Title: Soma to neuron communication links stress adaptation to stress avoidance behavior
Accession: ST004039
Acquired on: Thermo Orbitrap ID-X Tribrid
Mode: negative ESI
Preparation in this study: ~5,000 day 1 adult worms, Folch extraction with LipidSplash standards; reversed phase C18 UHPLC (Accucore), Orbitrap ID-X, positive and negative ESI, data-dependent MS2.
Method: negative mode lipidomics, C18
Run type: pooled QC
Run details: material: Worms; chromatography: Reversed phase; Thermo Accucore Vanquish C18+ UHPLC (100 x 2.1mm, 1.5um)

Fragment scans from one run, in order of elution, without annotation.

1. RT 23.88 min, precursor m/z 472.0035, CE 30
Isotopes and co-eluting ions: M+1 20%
<pre>
61.988/37%
130.993/23%
143.939/20%
143.992/100%
150.171/26%
215.104/20%
</pre>

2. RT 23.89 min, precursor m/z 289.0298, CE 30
<pre>
59.014/100%
60.017/13%
61.988/4%
108.923/3%
186.963/5%
203.973/4%
204.975/8%
228.975/14%
229.983/5%
</pre>

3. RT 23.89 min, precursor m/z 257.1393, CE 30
<pre>
169.819/96%
175.058/100%
</pre>

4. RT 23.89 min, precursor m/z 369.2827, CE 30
<pre>
59.014/36%
61.989/24%
99.009/38%
119.946/19%
141.017/30%
146.966/30%
287.997/18%
351.924/19%
369.284/100%
</pre>

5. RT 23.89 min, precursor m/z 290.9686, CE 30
<pre>
59.014/14%
61.988/100%
127.001/12%
141.017/5%
184.954/4%
</pre>

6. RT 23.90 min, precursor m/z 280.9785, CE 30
<pre>
116.972/100%
272.274/30%
</pre>

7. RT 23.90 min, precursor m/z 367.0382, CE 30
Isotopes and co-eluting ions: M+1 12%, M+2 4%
<pre>
59.014/14%
121.030/100%
141.017/18%
165.161/13%
203.032/63%
284.268/42%
308.972/16%
</pre>

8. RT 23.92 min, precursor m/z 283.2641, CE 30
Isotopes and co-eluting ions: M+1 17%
<pre>
283.264/100%
283.330/1%
283.346/1%
</pre>

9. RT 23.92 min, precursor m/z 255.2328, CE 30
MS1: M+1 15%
<pre>
255.204/3%
255.233/100%
</pre>

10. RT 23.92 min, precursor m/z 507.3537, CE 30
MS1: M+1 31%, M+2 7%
<pre>
59.014/100%
147.890/29%
178.991/31%
447.332/42%
</pre>

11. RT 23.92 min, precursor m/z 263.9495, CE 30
<pre>
67.496/89%
99.795/100%
120.760/98%
153.547/93%
180.615/97%
</pre>

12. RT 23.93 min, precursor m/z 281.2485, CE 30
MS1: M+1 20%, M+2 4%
<pre>
116.972/6%
281.249/100%
</pre>

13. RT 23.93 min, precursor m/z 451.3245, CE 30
<pre>
61.988/12%
121.029/100%
136.910/9%
146.966/10%
178.908/10%
206.008/17%
</pre>

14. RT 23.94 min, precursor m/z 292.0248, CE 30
<pre>
59.014/100%
61.988/91%
66.027/24%
156.056/25%
193.161/32%
248.203/95%
</pre>

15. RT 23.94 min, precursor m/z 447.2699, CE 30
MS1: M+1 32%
<pre>
59.014/58%
78.894/35%
119.947/63%
141.017/69%
283.265/100%
365.266/92%
</pre>

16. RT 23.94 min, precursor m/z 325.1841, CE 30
<pre>
98.114/52%
166.980/46%
270.010/42%
325.188/100%
</pre>

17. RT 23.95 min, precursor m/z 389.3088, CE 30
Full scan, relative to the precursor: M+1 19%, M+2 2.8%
<pre>
59.014/100%
143.991/4%
</pre>

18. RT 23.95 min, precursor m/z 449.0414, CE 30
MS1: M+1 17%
<pre>
121.030/52%
141.017/34%
161.997/17%
203.033/100%
329.881/17%
</pre>

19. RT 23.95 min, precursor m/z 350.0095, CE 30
<pre>
59.014/73%
121.030/100%
268.025/25%
332.016/24%
</pre>

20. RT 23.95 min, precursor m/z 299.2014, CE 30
<pre>
55.986/19%
59.014/49%
106.114/23%
111.985/21%
255.269/24%
299.202/100%
</pre>

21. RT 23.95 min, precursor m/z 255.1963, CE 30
<pre>
255.233/100%
</pre>

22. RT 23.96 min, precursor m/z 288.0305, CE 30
<pre>
59.014/100%
203.973/15%
227.973/16%
228.981/5%
</pre>

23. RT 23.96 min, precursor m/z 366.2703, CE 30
<pre>
61.988/17%
119.947/56%
121.029/100%
203.033/60%
284.267/80%
</pre>

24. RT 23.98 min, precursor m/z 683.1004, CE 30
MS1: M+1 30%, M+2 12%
<pre>
77.706/100%
118.390/87%
126.101/94%
164.088/97%
</pre>

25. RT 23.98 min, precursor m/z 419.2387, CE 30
<pre>
59.014/100%
59.939/52%
96.913/57%
141.017/57%
255.235/66%
337.239/52%
</pre>

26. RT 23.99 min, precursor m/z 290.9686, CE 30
<pre>
59.014/14%
61.988/100%
127.001/9%
184.956/8%
</pre>

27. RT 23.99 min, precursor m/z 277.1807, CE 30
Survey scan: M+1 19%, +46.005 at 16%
<pre>
59.014/28%
88.077/12%
90.007/17%
121.085/14%
257.945/14%
277.183/100%
</pre>

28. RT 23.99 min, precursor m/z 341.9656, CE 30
<pre>
55.989/17%
61.989/17%
112.986/100%
287.175/17%
300.956/16%
305.848/16%
</pre>

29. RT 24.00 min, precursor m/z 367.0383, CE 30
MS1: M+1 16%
<pre>
121.029/100%
141.018/14%
152.008/11%
161.168/8%
203.032/50%
284.268/30%
</pre>

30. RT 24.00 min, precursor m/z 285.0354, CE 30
<pre>
59.014/24%
121.029/100%
141.016/10%
203.033/24%
</pre>

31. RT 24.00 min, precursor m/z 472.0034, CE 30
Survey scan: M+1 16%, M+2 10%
<pre>
61.988/47%
107.023/19%
143.991/100%
221.758/21%
</pre>

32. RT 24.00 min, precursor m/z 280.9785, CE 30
<pre>
55.018/18%
73.063/17%
92.041/18%
116.972/100%
</pre>

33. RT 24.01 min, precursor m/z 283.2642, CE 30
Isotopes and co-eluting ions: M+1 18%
<pre>
283.183/1%
283.198/1%
283.264/100%
283.330/1%
283.347/1%
</pre>

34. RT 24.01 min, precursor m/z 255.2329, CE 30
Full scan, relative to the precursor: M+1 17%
<pre>
255.163/1%
255.204/3%
255.233/100%
</pre>

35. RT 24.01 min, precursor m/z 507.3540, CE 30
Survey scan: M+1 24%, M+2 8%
<pre>
59.014/100%
178.989/43%
193.962/27%
435.505/30%
440.031/29%
</pre>

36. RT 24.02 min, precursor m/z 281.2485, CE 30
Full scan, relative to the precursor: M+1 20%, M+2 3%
<pre>
116.972/6%
281.249/100%
</pre>

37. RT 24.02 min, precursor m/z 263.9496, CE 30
<pre>
57.450/95%
58.399/88%
64.562/81%
84.970/91%
173.849/100%
</pre>

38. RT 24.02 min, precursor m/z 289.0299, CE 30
<pre>
59.014/100%
60.017/11%
61.988/4%
186.964/5%
203.975/4%
204.975/7%
228.974/13%
</pre>

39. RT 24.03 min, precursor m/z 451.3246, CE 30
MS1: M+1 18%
<pre>
121.029/100%
143.992/13%
159.115/11%
166.859/11%
168.969/9%
271.771/9%
305.327/11%
</pre>

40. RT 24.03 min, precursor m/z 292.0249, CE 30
<pre>
59.014/100%
61.988/71%
185.961/20%
193.160/27%
248.202/54%
</pre>

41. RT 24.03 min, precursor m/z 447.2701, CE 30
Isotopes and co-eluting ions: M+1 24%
<pre>
141.016/73%
143.878/46%
283.264/100%
365.269/96%
419.144/35%
</pre>

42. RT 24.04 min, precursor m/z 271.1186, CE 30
<pre>
57.326/88%
61.913/93%
67.252/91%
85.702/90%
97.622/84%
110.880/100%
</pre>

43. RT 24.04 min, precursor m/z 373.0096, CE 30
<pre>
59.014/28%
61.988/100%
127.001/49%
141.017/39%
143.992/38%
</pre>

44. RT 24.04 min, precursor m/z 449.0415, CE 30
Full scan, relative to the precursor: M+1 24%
<pre>
109.059/21%
121.030/78%
141.017/59%
142.054/24%
203.033/100%
</pre>

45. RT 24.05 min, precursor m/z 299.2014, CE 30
<pre>
56.066/23%
59.014/47%
83.906/19%
217.003/78%
239.160/38%
299.202/100%
</pre>

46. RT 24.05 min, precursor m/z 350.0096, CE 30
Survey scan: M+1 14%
<pre>
59.014/58%
121.030/100%
150.974/17%
316.690/18%
</pre>

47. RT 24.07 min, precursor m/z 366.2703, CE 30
<pre>
61.988/18%
119.947/52%
121.029/100%
203.034/54%
233.830/19%
243.855/19%
284.269/72%
366.267/20%
</pre>

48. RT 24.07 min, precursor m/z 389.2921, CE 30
<pre>
59.014/100%
143.991/3%
</pre>

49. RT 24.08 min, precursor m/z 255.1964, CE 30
<pre>
255.233/100%
</pre>

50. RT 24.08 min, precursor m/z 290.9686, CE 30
<pre>
59.014/14%
61.988/100%
127.001/13%
141.017/6%
184.955/4%
</pre>

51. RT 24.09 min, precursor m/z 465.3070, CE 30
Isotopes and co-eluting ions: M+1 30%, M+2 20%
<pre>
59.014/100%
362.235/15%
396.974/17%
405.287/52%
</pre>

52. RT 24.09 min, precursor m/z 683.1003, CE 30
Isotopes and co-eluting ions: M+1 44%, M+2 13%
<pre>
100.208/78%
120.312/79%
131.838/90%
224.836/90%
273.254/100%
</pre>

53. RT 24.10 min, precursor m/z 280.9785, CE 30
<pre>
116.972/100%
140.698/33%
143.383/39%
248.096/33%
</pre>

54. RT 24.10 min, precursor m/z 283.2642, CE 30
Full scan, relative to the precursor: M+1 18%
<pre>
283.183/1%
283.198/1%
283.264/100%
283.330/1%
283.346/1%
</pre>

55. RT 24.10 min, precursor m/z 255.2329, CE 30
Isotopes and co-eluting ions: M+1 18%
<pre>
81.940/1%
255.233/100%
</pre>

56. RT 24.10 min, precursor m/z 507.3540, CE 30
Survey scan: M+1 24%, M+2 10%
<pre>
59.014/100%
68.810/23%
154.984/28%
299.982/28%
</pre>

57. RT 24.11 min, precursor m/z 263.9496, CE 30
<pre>
51.752/91%
89.869/91%
96.350/100%
213.755/83%
</pre>

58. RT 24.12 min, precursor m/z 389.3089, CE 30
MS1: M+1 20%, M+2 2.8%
<pre>
59.014/100%
143.991/5%
</pre>

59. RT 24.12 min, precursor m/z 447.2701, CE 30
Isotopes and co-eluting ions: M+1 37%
<pre>
59.014/44%
119.947/90%
141.016/79%
163.881/35%
203.789/35%
283.265/100%
365.268/91%
</pre>

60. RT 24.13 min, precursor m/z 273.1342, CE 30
<pre>
59.014/97%
93.937/76%
167.942/70%
171.996/68%
273.138/100%
</pre>

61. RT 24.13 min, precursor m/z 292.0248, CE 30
<pre>
58.939/32%
59.014/100%
61.988/56%
98.014/36%
191.916/35%
193.160/57%
196.097/31%
248.203/99%
</pre>

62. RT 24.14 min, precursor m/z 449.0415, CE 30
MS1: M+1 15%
<pre>
121.030/57%
141.017/46%
203.034/100%
284.270/19%
</pre>

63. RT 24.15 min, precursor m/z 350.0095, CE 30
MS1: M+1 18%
<pre>
50.999/21%
59.014/60%
61.988/23%
121.029/100%
</pre>

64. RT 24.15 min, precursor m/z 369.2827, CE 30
<pre>
59.014/67%
61.989/34%
99.009/29%
119.947/21%
141.017/30%
146.966/23%
369.283/100%
</pre>

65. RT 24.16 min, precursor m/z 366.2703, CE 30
<pre>
119.947/54%
121.029/100%
141.017/16%
153.167/14%
203.033/38%
284.269/48%
308.967/19%
</pre>

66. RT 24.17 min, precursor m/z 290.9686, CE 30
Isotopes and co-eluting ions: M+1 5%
<pre>
59.014/10%
61.988/100%
127.001/16%
272.883/7%
</pre>

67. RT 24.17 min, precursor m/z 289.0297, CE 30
<pre>
59.014/100%
60.017/10%
61.988/4%
186.963/4%
204.974/9%
228.976/12%
238.987/3%
281.225/3%
</pre>

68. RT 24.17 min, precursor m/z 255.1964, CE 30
<pre>
255.162/1%
255.233/100%
</pre>

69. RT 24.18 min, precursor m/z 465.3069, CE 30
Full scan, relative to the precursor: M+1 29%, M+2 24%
<pre>
59.014/100%
111.966/18%
225.002/16%
405.287/45%
</pre>

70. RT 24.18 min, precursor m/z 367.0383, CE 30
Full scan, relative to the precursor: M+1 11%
<pre>
110.904/7%
121.029/100%
141.017/16%
203.033/44%
231.940/8%
260.151/9%
284.269/23%
</pre>

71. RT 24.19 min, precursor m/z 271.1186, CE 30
<pre>
146.128/100%
252.099/84%
</pre>

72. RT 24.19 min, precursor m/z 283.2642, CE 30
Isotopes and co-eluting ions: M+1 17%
<pre>
283.183/1%
283.198/1%
283.264/100%
283.329/1%
283.346/1%
</pre>

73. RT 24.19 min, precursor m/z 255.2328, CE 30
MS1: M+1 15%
<pre>
255.204/3%
255.233/100%
</pre>

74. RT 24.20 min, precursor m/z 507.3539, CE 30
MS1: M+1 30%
<pre>
56.321/22%
59.014/100%
62.312/23%
64.766/22%
66.692/20%
71.530/22%
178.988/31%
232.441/24%
391.788/22%
</pre>
